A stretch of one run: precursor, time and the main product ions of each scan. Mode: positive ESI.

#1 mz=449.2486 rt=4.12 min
ABUNDANT (over 30%): m/z 107.0841 149.1322 329.1975
LESS ABUNDANT (10 to 30%): m/z 93.0656 121.0996
LOW ABUNDANCE (up to 10%): m/z 122.1053 135.1188 150.1340 209.1522 267.1925 269.1787 330.1961

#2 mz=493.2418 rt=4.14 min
ABUNDANT (over 30%): m/z 493.2436
LESS ABUNDANT (10 to 30%): m/z 95.0860 171.1413 175.1502 395.2437 433.2166
LOW ABUNDANCE (up to 10%): m/z 79.0514 87.0452 107.0843 123.1182 129.0512 131.0846 133.1041 135.1153 137.0601 144.1152 146.1071 172.0846 179.1713 199.1677 201.1195 210.2018 214.0492 253.1747 258.9933 275.1988 277.0168 298.1817 313.2299 313.8669 314.2339 349.1515 355.2299 375.2150 435.2296 454.3469

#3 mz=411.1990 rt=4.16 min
ABUNDANT (over 30%): m/z 409.2188 411.2009
LESS ABUNDANT (10 to 30%): m/z 171.1394 349.1976 351.1801
LOW ABUNDANCE (up to 10%): m/z 83.0870 93.0688 95.0483 107.0839 119.0827 127.1146 133.0984 135.1165 289.1817 291.2006 350.2054

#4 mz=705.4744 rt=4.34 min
ABUNDANT (over 30%): m/z 357.2788
LESS ABUNDANT (10 to 30%): m/z 355.2624 358.2844 373.2726
LOW ABUNDANCE (up to 10%): m/z 121.1001 135.1163 147.1176 161.1321 195.1374 225.1636 247.1678 283.2055 285.1866 337.2498 339.2722 345.2065

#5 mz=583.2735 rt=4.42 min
ABUNDANT (over 30%): m/z 581.2940 583.2742
LOW ABUNDANCE (up to 10%): m/z 93.0690 117.0684 133.0947 145.1008 171.1360 201.1654 399.1335 401.2268 403.2101 461.2528 521.2693 523.2494

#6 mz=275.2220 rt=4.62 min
ABUNDANT (over 30%): m/z 95.0845 109.1009 183.1745 257.2124
LESS ABUNDANT (10 to 30%): m/z 81.0671 85.1015 99.1136 201.1837
LOW ABUNDANCE (up to 10%): m/z 79.0593 83.0838 93.0211 100.1226 113.1369 121.0994 123.1182 166.1648 184.1792 219.2001 220.2126 258.2260

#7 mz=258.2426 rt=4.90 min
ABUNDANT (over 30%): m/z 230.2484 258.2425
LESS ABUNDANT (10 to 30%): m/z 240.2326
LOW ABUNDANCE (up to 10%): m/z 231.2486 241.2356

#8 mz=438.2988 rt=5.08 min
ABUNDANT (over 30%): m/z 98.9827 199.1692 266.2838 438.2966
LESS ABUNDANT (10 to 30%): m/z 200.1728 284.2986 377.2309 415.1794 420.2922
LOW ABUNDANCE (up to 10%): m/z 79.0554 83.0827 84.0780 89.0560 93.0677 100.0592 142.0255 261.2193 264.0041 267.2837 299.2941 346.2667 347.2676 395.2188 421.3053 433.1876

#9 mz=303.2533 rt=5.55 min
ABUNDANT (over 30%): m/z 81.0673 211.2052 285.2403
LESS ABUNDANT (10 to 30%): m/z 85.1024 95.0840 108.0871 113.1314 127.1505 181.0828 263.2304 286.2444
LOW ABUNDANCE (up to 10%): m/z 79.0525 83.0825 97.1007 98.1008 99.0807 100.1208 109.0996 110.1037 127.0773 137.1298 138.1338 153.1287 159.1200 187.1438 190.1699 193.1978 199.1493 212.2052 227.2023 229.2150 247.2232 301.1208

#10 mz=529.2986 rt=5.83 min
ABUNDANT (over 30%): m/z 529.2977
LESS ABUNDANT (10 to 30%): m/z 457.2757
LOW ABUNDANCE (up to 10%): m/z 81.0703 85.1001 87.0436 89.0585 133.0835 177.1102 227.2004 228.2025 271.2447 275.1095 303.1046 351.2848 399.2672 411.2769 458.2793 459.2789 482.3093 482.8160 525.8569 526.3637

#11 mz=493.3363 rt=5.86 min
ABUNDANT (over 30%): m/z 227.2008
LESS ABUNDANT (10 to 30%): m/z 228.2027
LOW ABUNDANCE (up to 10%): m/z 435.2724

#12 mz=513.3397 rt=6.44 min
ABUNDANT (over 30%): m/z 513.3399
LOW ABUNDANCE (up to 10%): m/z 200.1275 255.2337 369.2227 382.2196 438.2866 439.2909

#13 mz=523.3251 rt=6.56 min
ABUNDANT (over 30%): m/z 255.2318 523.3249
LESS ABUNDANT (10 to 30%): m/z 256.2352 521.3455
LOW ABUNDANCE (up to 10%): m/z 463.3047

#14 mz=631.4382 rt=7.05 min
ABUNDANT (over 30%): m/z 629.4247 631.4400
LOW ABUNDANCE (up to 10%): m/z 283.2645 309.2794

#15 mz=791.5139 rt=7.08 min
ABUNDANT (over 30%): m/z 791.5126
LOW ABUNDANCE (up to 10%): m/z 133.0883 227.2008 283.2638 284.2660 285.2688 367.3338 535.2742 745.5045 787.5189 788.5225 789.5327

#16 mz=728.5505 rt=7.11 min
ABUNDANT (over 30%): m/z 283.2628 297.2787
LESS ABUNDANT (10 to 30%): m/z 133.0863 284.2657 298.2819 728.5513
LOW ABUNDANCE (up to 10%): m/z 89.0587 177.1129 711.5241

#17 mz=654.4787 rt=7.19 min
ABUNDANT (over 30%): m/z 283.2632
LESS ABUNDANT (10 to 30%): m/z 284.2674 654.4809
LOW ABUNDANCE (up to 10%): m/z 89.0588 133.0857

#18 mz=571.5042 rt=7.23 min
ABUNDANT (over 30%): m/z 571.5042
LOW ABUNDANCE (up to 10%): m/z 89.0782 109.1239 133.1142 177.1500 284.3289 311.3623 312.3639 315.2100 525.4933 551.5687 569.5256

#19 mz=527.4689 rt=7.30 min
ABUNDANT (over 30%): m/z 311.3614 527.4688
LESS ABUNDANT (10 to 30%): m/z 312.3663
LOW ABUNDANCE (up to 10%): m/z 89.0787 133.1145 177.1498 524.4333 525.4837

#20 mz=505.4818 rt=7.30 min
ABUNDANT (over 30%): m/z 283.3240 311.3611
LESS ABUNDANT (10 to 30%): m/z 89.0781 284.3279
LOW ABUNDANCE (up to 10%): m/z 95.1046 133.1138 312.3653

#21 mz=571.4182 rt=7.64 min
ABUNDANT (over 30%): m/z 569.4028 571.4179

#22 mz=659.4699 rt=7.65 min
ABUNDANT (over 30%): m/z 657.4561 659.4711

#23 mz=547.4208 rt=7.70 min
ABUNDANT (over 30%): m/z 171.1376 227.2010 311.2954
LESS ABUNDANT (10 to 30%): m/z 228.2034
LOW ABUNDANCE (up to 10%): m/z 172.1421 312.2977

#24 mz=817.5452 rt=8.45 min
ABUNDANT (over 30%): m/z 227.2011 817.5456
LESS ABUNDANT (10 to 30%): m/z 171.1382 283.2647
LOW ABUNDANCE (up to 10%): m/z 83.0852 95.0847 101.0587 108.0855 115.0744 199.1693 228.2058 311.2952 312.3011 453.4430 814.6130 815.5629

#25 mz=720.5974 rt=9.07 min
ABUNDANT (over 30%): m/z 171.1376 227.2008 255.2318 311.2946 720.5994
LESS ABUNDANT (10 to 30%): m/z 228.2029 256.2354
LOW ABUNDANCE (up to 10%): m/z 172.1408 199.1709 283.2628 312.2994

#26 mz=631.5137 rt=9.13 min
ABUNDANT (over 30%): m/z 227.2002 255.2311
LESS ABUNDANT (10 to 30%): m/z 228.2037 256.2353
LOW ABUNDANCE (up to 10%): m/z 283.2632

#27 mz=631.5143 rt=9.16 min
ABUNDANT (over 30%): m/z 227.2001 255.2326
LESS ABUNDANT (10 to 30%): m/z 199.1691 228.2038 256.2352 283.2639 311.2928
LOW ABUNDANCE (up to 10%): m/z 171.1363 284.2661

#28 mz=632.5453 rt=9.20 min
ABUNDANT (over 30%): m/z 227.2010 255.2322 632.5430
LESS ABUNDANT (10 to 30%): m/z 171.1368 228.2028 256.2368 283.2623 311.2954
LOW ABUNDANCE (up to 10%): m/z 97.1036 199.1690 312.2918 357.2744

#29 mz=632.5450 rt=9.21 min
ABUNDANT (over 30%): m/z 227.2001 255.2323
LESS ABUNDANT (10 to 30%): m/z 199.1709 283.2693 632.5417
LOW ABUNDANCE (up to 10%): m/z 171.1358 228.2012 256.2328 264.2697 278.2889 530.3770 629.4376

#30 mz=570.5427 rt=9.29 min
ABUNDANT (over 30%): m/z 284.2925 552.5368 570.5455
LESS ABUNDANT (10 to 30%): m/z 266.2834 553.5345
LOW ABUNDANCE (up to 10%): m/z 81.0672 95.0844 109.0986 133.0998 254.2854 280.3028 302.3083 310.2710 534.5243 535.5217 567.4442

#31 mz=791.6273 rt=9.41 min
ABUNDANT (over 30%): m/z 227.2012 255.2324 283.2636
LESS ABUNDANT (10 to 30%): m/z 228.2043 256.2366 284.2678

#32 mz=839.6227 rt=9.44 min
ABUNDANT (over 30%): m/z 839.6224
LOW ABUNDANCE (up to 10%): m/z 227.2007 228.2039 255.2320 283.2636 309.2794 310.2820 557.3691 835.6680 836.6818 837.6821

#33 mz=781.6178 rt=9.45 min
ABUNDANT (over 30%): m/z 781.6172
LOW ABUNDANCE (up to 10%): m/z 283.2632 284.2654 778.6631

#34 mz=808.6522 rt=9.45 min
ABUNDANT (over 30%): m/z 227.2008 255.2339 283.2634 805.7000 808.6520
LESS ABUNDANT (10 to 30%): m/z 199.1691 228.2045 284.2673 311.2944 804.6966
LOW ABUNDANCE (up to 10%): m/z 200.1729 256.2358 312.3009 806.6954

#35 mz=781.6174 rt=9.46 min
ABUNDANT (over 30%): m/z 781.6161
LOW ABUNDANCE (up to 10%): m/z 255.2358 283.2630 284.2665 525.3777

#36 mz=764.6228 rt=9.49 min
ABUNDANT (over 30%): m/z 227.1993 255.2311 283.2619 764.6227
LESS ABUNDANT (10 to 30%): m/z 199.1667 228.2034 284.2667 311.2939
LOW ABUNDANCE (up to 10%): m/z 256.2348

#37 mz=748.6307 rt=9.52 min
ABUNDANT (over 30%): m/z 748.6295
LESS ABUNDANT (10 to 30%): m/z 227.2003 255.2329 283.2622
LOW ABUNDANCE (up to 10%): m/z 199.1671 228.2055 256.2327 257.2437 284.2658 285.2718 309.2802 311.2959 313.2970 415.3326 746.6027

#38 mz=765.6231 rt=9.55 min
ABUNDANT (over 30%): m/z 765.6220
LESS ABUNDANT (10 to 30%): m/z 227.1982 283.2624
LOW ABUNDANCE (up to 10%): m/z 83.0866 177.0826 177.1159 199.1684 228.2056 255.2290 256.2302 284.2671 285.2785 306.1573 311.2942 345.6519 758.3586 761.6740 762.6525 763.5035 763.5980 763.9944

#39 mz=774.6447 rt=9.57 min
ABUNDANT (over 30%): m/z 770.5805 771.5826 774.6489
LESS ABUNDANT (10 to 30%): m/z 227.2009 283.2654 309.2778 772.5827

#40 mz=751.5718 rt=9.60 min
ABUNDANT (over 30%): m/z 751.5709
LOW ABUNDANCE (up to 10%): m/z 227.2044 228.2004 237.1080 256.2316 283.2278 283.2633 303.1807 308.3037 309.2720 312.2975 377.4066 381.4069 413.2920 448.3308 551.3902 552.4168 568.3832 602.4398 693.5507 738.1576 742.3538 742.4451 742.9792 745.1629 747.4554 747.5413 747.5961 748.5022 748.5665 748.6466 748.7785 749.0015 749.6265

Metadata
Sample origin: Homo sapiens
Instrument: maXis
Extract: 90% ethanol-water
Material: feces (swab extract)
Study: AMG Veg 500 09222016
Repository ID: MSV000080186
